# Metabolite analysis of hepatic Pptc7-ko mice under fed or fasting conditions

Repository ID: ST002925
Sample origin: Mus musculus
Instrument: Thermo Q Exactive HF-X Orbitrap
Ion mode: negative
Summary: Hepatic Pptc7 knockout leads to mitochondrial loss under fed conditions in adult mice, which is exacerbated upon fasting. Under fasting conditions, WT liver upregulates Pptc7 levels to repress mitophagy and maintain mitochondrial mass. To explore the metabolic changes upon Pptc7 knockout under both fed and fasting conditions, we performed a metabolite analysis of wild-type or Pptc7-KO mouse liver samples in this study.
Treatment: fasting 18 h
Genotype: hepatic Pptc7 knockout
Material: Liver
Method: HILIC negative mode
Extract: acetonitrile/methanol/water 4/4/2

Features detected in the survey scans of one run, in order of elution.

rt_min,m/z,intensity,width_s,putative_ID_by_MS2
10.71,306.0763,1.1e9,5,
10.71,272.0887,3.1e7,4,C10H14N3O6-
10.71,613.1600,8.4e6,4,
10.72,145.0609,3.5e8,4,C5H9N2O3-
10.72,382.5502,6.4e7,4,
10.72,127.0503,1.7e7,4,C5H7N2O2-
10.72,766.1079,1.4e7,3,C21H35N7O16P3S-
10.72,328.0581,1.2e7,6,
10.72,305.7274,5.1e6,4,
10.72,306.4200,5.1e6,4,
10.73,218.0665,2.1e7,4,C8H12NO6-
10.73,128.0343,1.2e7,5,
10.74,131.0340,4.7e7,4,C5H7O4-
10.75,161.0446,7.4e7,4,C6H9O5-
10.75,101.0234,8.2e6,4,C4H5O3-
10.77,89.0233,1.5e7,16,
10.78,133.0133,6.0e8,7,
10.78,115.0027,4.0e7,7,
10.79,232.9243,8.5e6,6,
10.81,132.9140,7.3e6,6,
10.83,351.0567,2.8e7,3,C12H15O12-
10.83,194.9052,9.0e6,8,
10.85,131.0453,8.7e6,4,
10.86,565.0478,2.1e8,3,Uridine diphosphate glucose; C15H24N2O17P2 [M-H]-
10.86,282.0200,1.0e7,4,
10.86,587.0296,8.1e6,4,
10.87,74.0236,1.0e8,4,
10.87,234.0615,2.5e7,4,C8H12NO7-
10.88,146.0449,4.8e8,5,C5H9NO4 [M-H]-
10.88,102.0550,3.9e7,5,
10.88,128.0343,3.3e7,5,C5H6NO3-
10.88,268.0494,7.0e6,4,
10.89,104.0343,4.1e7,5,
10.89,177.0396,2.1e7,5,C6H9O6-
10.91,132.0293,9.9e7,4,
10.91,88.0393,1.0e7,5,
10.91,663.1050,7.1e6,5,
10.91,82.9531,1.1e7,9,
10.92,94.9796,8.4e6,13,
10.93,540.0539,5.6e7,5,
10.93,662.1019,3.1e7,5,
10.97,346.0555,1.5e9,4,
10.97,693.1191,8.4e7,3,C20H27N10O14P2-
10.97,428.0584,8.6e6,5,
10.97,346.4683,6.2e6,3,
10.97,345.6370,6.2e6,4,
10.98,332.0305,4.6e7,3,
10.98,333.0590,1.2e7,4,C9H18O11P-
10.98,665.0686,6.7e6,4,
11.00,424.0330,6.2e7,6,
11.00,351.0974,1.4e7,3,
11.00,406.0223,7.7e6,5,
11.01,502.0103,8.4e6,3,
11.01,128.0343,5.6e6,8,
11.02,133.0133,2.0e8,5,
11.02,297.0647,1.5e7,4,C10H17O8S-
11.02,115.0026,1.3e7,5,
11.02,154.0613,1.0e7,11,C6H9N3O2 [M-H]-
11.03,310.9018,6.6e6,3,
11.04,194.9052,3.3e7,4,
11.04,232.9243,3.1e7,4,
11.04,270.9251,1.0e7,4,
11.04,292.9457,5.4e6,4,
11.05,174.9366,7.6e7,3,
11.05,629.1349,1.0e7,4,
11.06,404.0505,8.2e6,3,
11.07,96.9591,4.0e8,4,
11.07,252.9145,3.3e7,4,
11.07,194.9268,6.4e6,4,
11.08,253.0385,2.2e7,4,C8H13O7S-
11.09,88.0393,5.3e6,2,
11.10,289.0676,1.4e7,4,
11.10,298.0695,1.1e7,3,
11.11,160.0607,6.9e8,4,
11.11,142.0500,2.7e7,4,
11.11,116.0707,2.6e7,4,C5H10NO2-
11.11,174.0876,2.0e7,4,
11.11,131.0816,1.5e7,4,C5H11N2O2-
11.11,175.0239,1.2e7,4,C6H7O6-
11.11,182.0427,1.1e7,5,
11.12,128.0343,5.3e6,6,
11.15,112.9362,4.2e7,2,
11.16,323.0283,5.3e8,3,
11.16,401.0057,1.9e8,3,
11.16,647.0647,4.0e7,2,
11.16,382.9951,2.0e7,3,
11.16,478.9830,2.0e7,3,
11.16,422.9537,1.4e7,3,
11.16,707.0313,1.1e7,3,
11.16,239.0228,5.0e6,3,
11.18,435.0207,5.7e6,3,
11.18,494.9878,1.2e7,3,
11.19,188.9618,9.2e7,4,
11.19,110.9842,3.0e7,3,
11.19,78.9580,2.2e7,4,
11.19,300.0006,1.7e7,4,
11.19,266.9397,1.6e7,4,
11.19,282.9443,9.6e6,2,
11.19,342.9109,6.7e6,3,
11.19,560.1401,5.4e6,4,
11.20,579.0271,2.9e8,3,Uridine 5'-diphosphoglucuronic acid; C15H22N2O18P2 [M-H]-
11.20,289.0097,1.3e8,3,
11.20,402.9946,4.4e7,3,
11.20,657.0043,1.4e7,3,
11.20,601.0089,8.8e6,3,
11.20,174.9366,8.6e6,4,
11.21,375.9921,1.2e7,4,
11.21,175.0240,9.1e6,4,
11.21,113.0234,8.1e6,3,
11.22,225.0070,1.4e7,3,C6H9O7S-
11.23,426.0221,1.1e8,4,
11.23,194.9052,2.9e7,14,
11.23,503.9995,2.6e7,3,
11.23,310.9018,7.0e6,6,
11.23,292.8913,5.1e6,7,
11.24,82.9531,2.0e7,25,
11.24,195.0503,9.6e6,10,
11.24,84.9501,7.1e6,25,
11.24,448.0039,5.1e6,4,
11.25,88.9870,1.0e7,4,
11.26,220.1185,1.4e7,4,
11.26,205.0348,7.0e6,4,
11.26,146.0813,6.7e6,4,
11.26,523.1680,6.4e6,3,
11.27,347.0396,4.5e7,4,Inosine-5'-monophosphate; C10H13N4O8P [M-H]-
11.27,146.0449,2.1e7,6,C5H9NO4 [M-H]-
11.27,325.5193,1.2e7,3,
11.27,425.0170,9.9e6,4,
11.27,190.0350,8.1e6,6,
11.28,241.0020,5.1e6,6,
11.30,171.0056,4.0e8,5,
11.30,248.9834,1.7e8,5,
11.30,343.0198,6.5e7,3,
11.30,212.9620,4.7e7,5,
11.30,402.9865,4.0e7,3,
11.30,78.9580,3.1e7,5,
11.30,270.9315,1.8e7,5,
11.30,366.9653,1.3e7,3,
11.30,230.9727,9.2e6,5,
11.30,384.9762,7.7e6,3,
11.30,348.9087,7.5e6,4,
11.30,168.9899,7.0e6,4,
11.30,444.9427,6.7e6,3,
11.30,426.9320,6.5e6,2,
11.30,249.9831,5.9e6,5,
11.32,371.5380,3.5e7,3,
11.32,326.9609,3.4e7,5,
11.32,191.0190,2.5e7,7,Citric acid; C6H8O7 [M-H]-
11.32,88.9870,7.5e6,4,
11.32,128.0343,5.6e6,26,
11.32,344.9713,5.6e6,6,
11.33,306.9890,1.1e7,3,
11.33,115.0026,6.2e6,5,
11.33,270.9679,5.5e6,3,
11.33,116.9275,5.2e6,13,
11.34,229.0114,4.2e7,3,C5H10O8P-
11.35,214.0480,4.8e7,4,
11.40,235.9532,2.1e7,13,
11.43,288.1451,7.0e6,5,
11.43,145.0497,6.3e6,5,
11.49,445.0530,2.5e7,3,Cdp-ethanolamine; C11H20N4O11P2 [M-H]-
11.50,208.9340,9.2e6,14,
11.52,252.4854,8.8e6,4,
11.53,232.9243,2.7e7,17,
11.53,313.9308,1.8e7,11,
11.53,310.9019,1.2e7,14,
11.53,292.8913,9.4e6,14,
11.53,232.9786,9.3e6,18,
11.53,370.8684,8.3e6,13,
11.53,146.9650,8.0e6,10,
11.53,391.9081,5.8e6,10,
11.54,94.9796,1.3e7,38,
11.56,289.0328,1.0e7,3,C7H14O10P-
11.56,546.0753,6.3e6,3,
11.57,535.0845,3.4e7,3,
11.57,440.0278,3.2e7,3,
11.57,191.0190,2.9e7,14,Citric acid; C6H8O7 [M-H]-
11.57,322.0443,2.4e7,3,
11.57,194.9051,2.1e7,3,
11.57,88.9869,6.1e6,2,
11.57,195.0503,5.0e6,5,
11.58,362.0506,1.7e8,5,
11.58,166.9742,1.5e7,3,
11.58,244.9521,1.1e7,2,
11.58,422.0873,1.0e7,3,
11.58,210.0279,7.1e6,4,
11.58,154.9743,5.9e6,2,
11.58,298.0330,5.8e6,3,
11.61,273.0016,5.1e6,4,
11.62,96.9686,3.0e8,7,
11.62,78.9580,9.8e7,8,
11.62,194.9458,6.1e7,5,
11.62,176.9351,2.2e7,5,
11.62,275.1248,1.5e7,5,
11.62,196.8942,8.4e6,10,
11.62,216.9279,7.5e6,6,
11.63,178.9719,8.3e6,12,
11.64,254.9131,2.3e7,9,
11.67,314.8798,2.5e7,8,
11.67,242.0795,2.3e7,4,C7H17NO6P-
